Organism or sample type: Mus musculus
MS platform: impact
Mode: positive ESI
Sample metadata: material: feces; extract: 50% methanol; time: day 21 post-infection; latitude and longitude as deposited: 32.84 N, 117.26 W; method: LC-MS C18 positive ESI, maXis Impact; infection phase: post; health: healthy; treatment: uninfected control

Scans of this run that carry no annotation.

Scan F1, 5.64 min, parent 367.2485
peak_mz	rel_int [%]
72.0885	17
81.0751	12
85.0339	32
93.0771	10
95.0923	11
105.0755	7
107.0900	12
109.1056	16
119.0908	6
121.1066	11
123.1217	9
135.1210	11
145.1052	9
147.1200	15
149.1381	8
151.0806	19
159.1231	6
161.1393	6
197.1378	6
231.0891	7
247.1742	6
261.2240	6
309.2147	6
332.2963	10
334.3148	7
348.2932	73
349.2941	18
351.3405	7
355.2631	7
365.1883	7
365.2332	16
365.2699	18
365.3198	36
367.2488	100

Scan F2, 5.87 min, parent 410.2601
peak_mz	rel_int [%]
81.0768	18
93.0763	19
107.0864	31
109.1042	24
119.0907	18
121.1064	35
131.0899	26
133.1058	36
135.1211	40
145.1052	45
147.1220	50
149.1378	15
157.1052	26
159.1213	45
161.1374	37
163.1525	16
173.1378	31
175.1532	33
185.1393	15
189.1676	27
191.1835	15
197.1338	16
201.1670	33
209.1373	16
213.1693	31
215.1824	19
253.2000	16
309.2606	75
310.2657	17
335.1970	19
337.2531	25
355.2662	100
357.2834	16
373.2732	24
392.7488	15
401.2602	16

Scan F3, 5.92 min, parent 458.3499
peak_mz	rel_int [%]
81.0768	8
85.0342	40
93.0761	6
95.0904	11
105.0766	6
109.1074	6
119.0909	9
121.1060	12
123.1213	7
133.1079	13
135.1223	12
139.1175	8
144.1073	16
147.1215	10
149.1000	49
149.1373	6
159.1227	14
161.1374	11
163.1528	10
175.1538	11
189.0935	6
189.1306	13
201.1693	7
251.2383	10
279.2347	11
315.2565	26
335.1943	6
336.1938	6
337.1973	6
353.2722	17
367.2200	7
368.2236	7
414.2774	8
455.2662	6
456.3295	19
458.3506	100

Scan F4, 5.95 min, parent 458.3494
peak_mz	rel_int [%]
81.0712	11
85.0345	63
95.0919	13
97.1071	9
107.0893	14
109.1041	11
119.0896	11
121.1067	21
131.0900	9
135.1205	16
137.0995	13
144.1065	20
145.1059	18
147.1193	13
149.1006	87
149.1371	12
151.0794	15
153.1348	14
157.1056	10
159.1219	17
161.1377	15
165.0943	11
187.1506	13
189.1292	16
191.1098	10
215.1815	10
255.2160	11
263.2037	14
277.2198	10
279.2367	15
315.2558	26
353.2016	10
353.2727	11
368.2182	14
456.3344	45
458.3513	100

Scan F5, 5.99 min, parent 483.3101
peak_mz	rel_int [%]
95.0894	2
109.1083	2
121.1058	2
126.0283	2
145.1052	3
149.1004	21
149.1384	2
150.1049	2
159.1217	1
161.1373	2
163.1154	1
175.1154	4
175.1573	1
189.1320	10
190.1378	2
203.1457	2
206.1083	2
209.1191	4
317.1806	6
333.2412	10
334.2495	1
335.1927	13
336.1976	2
353.2030	6
354.2067	2
355.2681	2
409.3419	2
445.2916	1
460.2083	4
461.2123	2
462.3411	2
465.2934	2
478.2139	2
479.2180	2
481.2896	8
483.3099	100

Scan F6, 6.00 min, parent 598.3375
peak_mz	rel_int [%]
145.1041	2
146.0648	69
147.0673	7
147.1221	4
151.1147	2
159.1210	3
162.0594	100
163.0619	10
173.1382	2
175.1520	2
190.0538	76
191.0580	8
199.1529	4
208.0643	96
209.0664	13
210.0691	3
227.1469	3
227.1852	3
245.1547	6
247.1724	3
255.2154	3
273.1866	3
297.1253	3
311.1419	3
319.2426	2
337.2533	5
338.2585	2
355.2655	89
356.2692	25
357.2723	4
373.2759	2
462.2706	5
595.3739	2
596.3718	2

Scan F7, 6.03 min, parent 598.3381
peak_mz	rel_int [%]
107.0907	5
126.0266	9
141.0226	4
145.1049	7
146.0644	57
147.0672	5
147.1223	4
159.1224	7
161.1367	5
162.0590	100
163.0631	15
190.0534	82
191.0547	8
199.1509	6
208.0645	90
209.0674	17
215.1830	5
221.1572	6
227.1469	5
227.1817	6
245.1585	8
247.1756	4
255.2128	4
259.1719	4
271.2071	5
319.2448	7
337.2545	13
338.2620	5
355.2660	91
356.2684	21
373.2747	8
383.3306	7
423.2531	11
462.2662	13
595.3707	6
596.3528	5

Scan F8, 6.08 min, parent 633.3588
peak_mz	rel_int [%]
85.0345	16
91.0588	3
93.0770	3
107.0903	3
109.1061	3
117.0738	3
119.0892	6
121.1056	2
122.0325	4
129.0737	2
130.0910	12
131.0748	3
131.0894	4
133.1051	3
144.1060	9
145.1054	5
159.1213	3
161.1385	3
164.0416	5
183.0707	3
185.1375	3
187.1527	2
274.1134	7
275.1300	2
357.2831	2
374.2264	2
411.2560	6
456.3159	3
504.3225	2
536.2341	3
548.3506	4
563.3776	26
564.3856	5
631.3585	3
631.4116	3
633.3588	100

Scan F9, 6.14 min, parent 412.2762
peak_mz	rel_int [%]
93.0748	4
95.0908	7
107.0902	9
109.1073	8
119.0900	6
121.1060	10
123.1206	4
133.1062	9
135.1207	10
145.1054	4
147.1214	10
149.1373	11
159.1221	5
161.1362	15
163.1522	10
175.1521	6
181.1259	5
187.1525	6
193.1258	5
195.1421	11
201.1686	6
211.1508	5
215.1844	10
221.1566	9
229.1986	5
243.2156	6
247.1725	12
249.1915	5
261.1890	9
275.2053	8
339.2713	7
357.2816	100
358.2848	22
359.2858	4
395.2293	19
396.2300	7

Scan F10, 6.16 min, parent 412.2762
peak_mz	rel_int [%]
81.0756	5
93.0755	5
95.0913	11
105.0741	6
107.0899	8
109.1065	15
119.0899	6
121.1072	11
133.1064	13
135.1211	17
147.1216	16
149.1362	14
159.1218	9
161.1377	19
163.1533	5
175.1521	10
177.1318	5
181.1261	5
187.1537	5
189.1694	7
195.1425	8
201.1671	10
207.1425	5
215.1827	14
221.1559	10
229.1629	5
243.2153	8
247.1731	15
261.1877	8
275.2043	10
321.2605	6
339.2706	7
357.2813	100
358.2841	24
395.2290	24
396.2282	8

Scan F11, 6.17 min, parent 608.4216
peak_mz	rel_int [%]
135.1208	3
147.1210	2
149.1369	3
161.1362	2
175.1525	3
195.1412	2
201.1677	2
215.1834	4
221.1572	3
243.2134	3
247.1728	3
261.1885	3
275.2026	3
321.2607	2
339.2705	4
357.2817	100
358.2852	28
359.2881	4
394.2646	2
403.2697	4
411.2673	2
412.2761	3
412.7768	2
413.2389	5
414.2419	2
429.2349	4
431.2493	28
432.2515	6
447.2431	10
448.2461	3
449.2587	42
450.2621	12
451.2649	3
467.2703	12
468.2740	3

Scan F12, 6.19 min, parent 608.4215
peak_mz	rel_int [%]
147.1220	3
149.1377	2
161.1376	3
163.1515	3
175.1532	2
181.1264	2
195.1428	3
201.1691	2
215.1841	5
221.1561	3
243.2172	3
247.1722	3
275.2047	3
321.2644	2
339.2730	5
357.2812	100
358.2856	26
359.2873	5
402.2616	2
403.2710	3
411.2700	2
412.2775	3
413.2399	5
414.2427	2
429.2345	5
431.2478	27
432.2523	7
447.2442	14
448.2458	3
449.2588	42
450.2621	11
451.2603	2
465.2523	2
467.2699	10
468.2726	4
605.3691	2

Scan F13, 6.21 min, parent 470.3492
peak_mz	rel_int [%]
85.0339	40
93.0755	5
95.0913	5
107.0913	5
109.1066	6
119.0918	3
121.1056	15
123.1215	4
133.1055	5
135.1210	16
137.1012	5
144.1066	13
145.1061	4
147.1212	9
149.1015	3
149.1359	7
159.1211	6
161.1372	7
163.1541	3
165.1317	4
175.1532	5
184.0777	3
241.1987	4
249.2277	4
259.2085	8
277.2203	37
278.2227	8
361.2415	10
362.2448	4
379.2480	13
380.2535	3
413.2383	3
431.2502	3
449.2589	3
467.3203	4
470.3494	100

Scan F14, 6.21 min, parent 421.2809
peak_mz	rel_int [%]
93.0765	4
105.0743	5
107.0914	7
109.1081	5
110.0775	4
121.1071	10
133.1062	6
135.0873	4
147.1222	7
149.1005	100
149.1375	6
150.1046	5
151.0779	4
155.0493	3
156.0806	3
159.1214	3
161.1357	6
162.0274	3
173.1379	5
175.1169	3
175.1512	5
189.1329	12
190.1348	3
201.1306	8
203.1453	8
213.1299	3
217.1674	3
245.1559	3
254.2018	4
255.2123	3
357.2776	5
365.3221	4
383.3355	6
405.2334	3
413.2389	5
419.1827	3

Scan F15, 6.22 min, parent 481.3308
peak_mz	rel_int [%]
95.0908	1
109.1084	1
123.1223	1
135.1221	2
147.1223	1
149.1008	4
149.1355	1
150.1042	1
161.1362	1
184.0774	1
189.1319	1
191.1075	3
271.1855	1
306.2829	32
307.2862	13
308.2883	1
313.2179	4
314.2158	1
333.2419	1
341.2132	2
397.2732	8
398.2767	2
413.2378	1
414.2444	1
432.2536	2
437.2670	4
438.2721	1
449.2632	1
450.2598	2
451.2693	1
463.3188	1
479.2815	1
481.3309	100

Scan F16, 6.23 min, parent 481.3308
peak_mz	rel_int [%]
95.0895	1
123.1188	1
135.1201	1
147.1223	1
149.1003	4
149.1382	1
150.1044	1
161.1340	1
184.0773	3
189.1297	2
191.1084	2
192.1143	1
306.2240	1
306.2824	27
307.2853	10
308.2866	1
313.2175	3
314.2208	1
315.2345	1
341.2132	2
357.2832	1
397.2738	9
398.2771	3
399.2823	1
414.2423	1
431.2523	1
432.2514	1
437.2672	3
438.2631	1
449.2578	1
450.2624	2
451.2657	1
463.3187	1
464.2828	1
464.3268	1
481.3308	100

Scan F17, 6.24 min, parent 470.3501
peak_mz	rel_int [%]
81.0761	7
85.0345	43
95.0916	11
107.0911	5
109.1057	5
119.0904	8
121.1052	15
133.1071	6
135.1204	14
139.1156	4
144.1075	11
145.1046	6
147.1218	8
149.1005	4
149.1375	11
159.1167	5
161.1386	10
163.1536	4
165.1325	4
171.1216	4
175.1528	5
184.0770	4
185.1387	5
195.1426	5
259.2071	6
277.2209	35
278.2244	6
361.2392	7
379.2528	10
380.2533	5
429.2310	5
431.2489	6
449.2562	7
467.3212	9
468.2855	8
470.3496	100

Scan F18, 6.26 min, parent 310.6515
peak_mz	rel_int [%]
91.0590	12
93.0759	12
95.0913	9
105.0731	10
107.0908	21
121.0344	8
121.1065	9
123.0494	24
131.0904	13
133.1060	9
135.1219	13
143.0916	9
145.1059	23
147.1208	17
151.1150	9
157.1050	8
159.1216	11
173.1358	9
184.0122	20
185.1395	8
186.0268	45
199.1534	19
202.0211	39
204.0375	21
213.1656	10
220.0314	35
222.0464	28
227.1821	9
230.0156	52
238.0412	31
240.0576	15
248.0264	85
266.0375	100
267.0406	15
284.0479	13
293.2170	10

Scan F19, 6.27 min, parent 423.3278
peak_mz	rel_int [%]
81.0766	2
93.0759	3
105.0730	3
107.0900	3
109.1058	3
119.0897	3
121.1062	6
133.1074	3
135.1210	3
137.0654	2
137.1007	2
145.1062	4
147.1208	3
149.1005	100
149.1372	8
150.1042	12
157.1066	4
161.1356	5
188.1239	2
189.1308	16
190.1349	3
191.1451	2
201.1326	4
201.1671	2
203.1465	9
423.3258	2

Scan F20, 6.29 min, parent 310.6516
peak_mz	rel_int [%]
93.0750	6
95.0898	7
105.0758	17
107.0917	13
119.0884	12
121.1076	7
123.0490	18
131.0898	8
133.1055	14
135.1208	8
145.1044	20
147.1212	11
157.1067	11
159.1211	19
161.1375	8
173.1359	9
184.0108	21
185.1347	13
186.0262	27
187.1514	7
199.1539	9
202.0215	33
204.0380	18
213.1688	10
220.0321	48
221.0360	7
222.0459	20
230.0162	58
238.0416	39
239.1833	10
240.0575	12
247.1744	7
248.0261	93
249.0296	7
266.0370	100
284.0452	7

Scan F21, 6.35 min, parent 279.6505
peak_mz	rel_int [%]
86.1021	31
91.0643	7
93.0751	7
95.0898	7
97.9737	8
98.9895	16
104.1124	27
105.0483	7
109.1059	7
110.9797	6
112.9966	13
118.9248	7
125.0049	75
128.9912	12
131.0065	8
135.1195	7
136.9348	26
139.0366	6
143.0574	6
147.1200	7
149.0166	7
154.9476	14
159.1203	7
162.9525	20
166.0675	10
172.9560	7
180.9619	15
181.0293	13
184.0773	100
190.9649	6
192.9151	7
198.9713	14
225.1378	8
239.0975	11
240.1033	27
253.1134	6

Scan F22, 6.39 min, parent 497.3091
peak_mz	rel_int [%]
104.1120	17
119.0927	9
120.9704	9
125.0055	8
133.1078	8
145.1040	12
149.1015	15
149.1373	10
161.1391	8
175.1543	8
184.0770	83
185.0820	10
189.1330	8
195.0062	12
275.2058	8
319.2028	8
329.2103	8
333.2417	54
334.2481	14
337.2104	11
337.2727	14
357.2786	13
367.2171	33
368.2268	9
439.2244	8
457.2340	47
458.2383	19
461.2952	58
461.7937	13
473.2063	13
477.3186	9
479.3131	33
480.3134	15
481.3379	13
494.3190	13
495.3093	100

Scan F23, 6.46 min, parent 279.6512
peak_mz	rel_int [%]
67.0610	3
79.0597	2
81.0754	5
86.1016	14
95.0913	6
98.9876	2
104.1125	45
109.1067	4
112.9959	26
118.9254	14
125.0050	29
130.0310	3
131.0067	16
135.9285	4
136.9363	33
139.0366	6
149.0175	8
154.9464	20
158.0444	3
162.9516	28
163.0206	5
166.0678	6
172.9573	8
180.9617	29
181.0298	4
184.0777	100
185.0815	4
190.9668	5
192.9624	9
198.9725	19
210.9719	10
216.9834	12
228.9818	8
240.0352	3
240.1021	6
258.0452	3

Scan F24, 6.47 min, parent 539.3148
peak_mz	rel_int [%]
86.1019	5
104.1118	41
105.1164	3
146.9867	21
184.0774	13
337.2078	2
337.2761	13
338.2794	3
473.2044	5
483.2505	100
484.2550	17
502.3298	6
503.3335	4
537.3370	4
539.3148	4

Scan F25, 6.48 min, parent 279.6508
peak_mz	rel_int [%]
79.0598	4
81.0785	4
86.1022	13
95.0907	10
104.1119	51
107.0895	4
112.9959	40
118.9258	11
125.0047	35
130.0313	5
131.0067	19
135.9288	6
136.9352	34
139.0360	9
149.0170	10
154.9450	20
158.0441	5
162.9523	22
163.0181	6
163.9566	4
166.0670	8
172.9559	12
180.9610	40
181.0335	6
184.0777	100
185.0815	9
190.9675	4
192.9598	8
198.9713	24
210.9721	9
216.9804	13
226.0178	4
228.9812	11
240.0337	4
240.1033	4
258.0461	6

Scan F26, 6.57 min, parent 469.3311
peak_mz	rel_int [%]
85.0334	3
95.0915	5
105.0716	3
125.0081	3
131.0738	9
133.1053	2
147.1208	3
149.1009	10
149.1363	3
150.1049	7
159.1289	3
161.0982	2
161.1384	2
175.1173	3
184.0778	5
189.1291	5
190.1349	3
240.1049	2
351.1827	2
412.3782	2
426.2000	3
431.2672	4
466.3028	3
467.2739	11
467.3138	20
467.7737	7
469.3314	100

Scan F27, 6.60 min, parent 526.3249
peak_mz	rel_int [%]
103.0801	2
104.1069	2
105.1161	1
109.1070	1
117.0972	1
131.0749	7
142.0319	1
149.1384	1
165.0946	2
175.1464	2
184.0571	2
184.0787	2
201.1051	2
202.1045	1
230.1220	2
269.1629	1
284.1584	2
317.6826	1
342.2317	1
379.2060	1
490.3130	22
490.8158	14
491.3239	3
523.2896	2
524.3353	2
526.3252	100

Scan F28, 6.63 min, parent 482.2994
peak_mz	rel_int [%]
95.0926	3
105.0750	3
117.0957	3
119.0888	2
131.0755	3
149.1019	11
149.1375	3
150.1076	2
165.0940	5
171.1006	3
179.1118	2
184.0765	6
187.1525	3
189.1308	8
201.0992	4
277.2237	2
281.1447	2
308.2983	53
309.3027	15
315.2301	3
333.2409	9
334.2491	3
339.2932	7
397.2712	7
399.2486	2
419.2214	2
446.2876	8
446.7952	5
447.2896	3
463.2774	2
463.3084	4
479.2838	5
479.3054	5
480.2762	2
482.2996	100

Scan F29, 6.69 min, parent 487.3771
peak_mz	rel_int [%]
104.1119	3
107.0903	3
149.1016	3
159.1192	3
313.2807	2
423.3290	2
441.3401	4
484.3488	97
485.2433	2
485.3533	31
487.3769	100

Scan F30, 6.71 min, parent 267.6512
peak_mz	rel_int [%]
104.0967	9
104.1119	46
105.0752	10
112.9963	25
125.0056	13
130.0291	12
131.0063	21
136.9355	20
139.0363	18
149.0969	8
154.9466	24
162.9519	26
172.9534	15
180.9627	27
184.0772	100
184.8929	8
192.9614	11
198.9730	20
210.9734	9
216.9838	16
232.1530	10

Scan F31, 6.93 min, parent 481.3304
peak_mz	rel_int [%]
86.1033	1
95.0911	1
104.1123	4
109.0705	1
109.1078	1
125.0051	2
149.1008	1
165.0948	2
166.0673	1
181.0307	1
184.0775	6
187.0403	8
188.0434	1
205.1266	1
240.1026	1
308.2979	1
315.2350	1
317.2475	21
318.2507	5
337.2067	3
338.2133	1
355.2206	2
433.2411	1
463.3185	1
479.2860	1
479.3129	1
481.3307	100

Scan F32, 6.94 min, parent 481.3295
peak_mz	rel_int [%]
86.1021	1
95.0909	1
104.1123	5
109.1063	1
125.0049	3
131.0778	1
149.1017	2
149.1385	1
159.1209	1
163.1152	1
165.0919	1
166.0668	1
173.1346	1
181.0308	1
184.0783	5
187.0407	9
188.0422	2
236.0782	1
240.1030	1
308.3002	1
315.2339	1
317.2481	20
318.2519	5
337.2072	2
338.2094	1
355.2194	2
356.2192	1
479.3137	2
481.3300	100

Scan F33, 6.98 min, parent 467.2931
peak_mz	rel_int [%]
95.0906	4
105.0748	3
133.1044	3
135.1240	3
149.1012	12
175.1141	4
189.1316	9
190.1330	2
203.1470	5
207.1815	2
289.1341	3
292.3021	4
293.3068	4
319.2071	3
320.2110	3
389.2238	3
411.3615	3
426.1980	3
427.2842	5
438.2896	3
464.2807	3
465.2988	11
467.2921	100

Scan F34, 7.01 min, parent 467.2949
peak_mz	rel_int [%]
109.1060	5
119.0906	7
135.0852	7
149.1008	39
150.1005	5
155.0142	7
187.1540	6
189.1303	25
190.1374	6
201.1652	6
292.3084	5
411.3419	5
427.2789	7
428.2198	5
465.2207	5
465.2990	21
467.2978	100

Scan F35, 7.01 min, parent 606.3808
peak_mz	rel_int [%]
85.0690	1
103.0806	3
109.1038	2
117.0964	3
119.0888	1
131.0749	12
132.0773	1
133.0903	1
142.9434	2
154.9369	2
155.0348	1
164.0084	1
165.0969	1
189.1170	2
199.0253	14
200.0274	1
201.1029	3
217.0367	5
223.1324	1
230.1211	2
252.1550	1
259.1403	2
288.1620	1
327.1760	1
364.2168	1
403.2305	1
427.3522	2
539.2718	2
570.3701	29
570.8699	15
571.3731	7
595.3668	1
603.3837	8
604.3945	3
606.3792	100

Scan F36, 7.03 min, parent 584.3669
peak_mz	rel_int [%]
103.0808	3
109.1065	1
117.0941	1
121.1074	1
131.0748	12
132.0768	1
133.0908	1
135.1210	1
141.0234	3
159.0323	1
189.1189	1
194.1090	2
201.1007	2
230.1227	2
259.1405	2
299.1459	1
303.1694	1
317.1775	1
327.1873	1
367.3380	1
369.3470	2
385.2256	2
501.3090	1
519.3368	1
548.2895	1
548.3558	26
548.8594	17
549.3561	7
549.8580	2
550.3553	1
581.4360	1
584.3654	100

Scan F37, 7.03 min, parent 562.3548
peak_mz	rel_int [%]
95.0906	1
103.0816	3
109.1064	1
117.0965	2
121.1061	1
131.0759	10
133.1074	1
147.1231	1
149.1392	1
174.0979	1
181.0850	1
189.1162	1
201.0992	3
202.1049	1
230.1214	5
236.0795	1
241.1996	2
259.1389	3
259.2091	1
327.1803	1
367.3374	2
385.3432	1
386.3479	1
403.2332	1
435.2795	1
491.3044	1
497.3243	1
501.3040	1
526.3425	25
526.8452	17
527.3441	7
527.8481	2
559.3291	1
559.3654	1
562.3535	100

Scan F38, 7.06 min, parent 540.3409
peak_mz	rel_int [%]
99.0840	1
103.0443	1
103.0808	2
117.0943	1
123.1190	1
131.0753	7
133.1005	1
162.9120	1
175.1402	1
181.0844	1
189.0881	1
201.1005	2
223.1320	1
230.1189	3
242.2916	1
259.1422	1
418.0760	1
433.2732	1
451.4960	1
475.2979	1
485.2639	1
504.3296	22
504.8283	12
505.3342	5
505.8376	1
507.5059	1
521.3155	1
537.3372	1
540.3396	100

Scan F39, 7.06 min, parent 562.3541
peak_mz	rel_int [%]
103.0808	1
107.0921	1
109.1068	1
117.0943	1
131.0751	8
159.1192	1
161.1387	1
175.1391	2
181.0829	1
191.1830	1
201.0997	1
201.1661	1
203.1861	1
223.1318	1
230.1202	2
255.2154	2
259.1443	1
313.2017	1
367.3387	5
368.3395	1
385.3517	3
386.3478	1
429.2905	1
491.3035	1
526.2526	1
526.3424	22
526.8444	12
527.3436	5
533.3512	1
559.3173	1
559.3734	1
560.3694	1
562.3531	100

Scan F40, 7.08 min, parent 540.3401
peak_mz	rel_int [%]
103.0453	1
103.0818	1
109.1063	1
117.0964	2
131.0754	3
175.1367	2
184.0777	1
201.0997	1
230.1194	1
255.1617	1
288.1608	1
303.1473	1
313.1936	1
361.1868	1
395.4847	1
419.2307	1
497.2912	1
504.3297	12
504.8330	7
505.3325	2
511.3326	1
511.8455	1
519.3424	1
540.3400	100
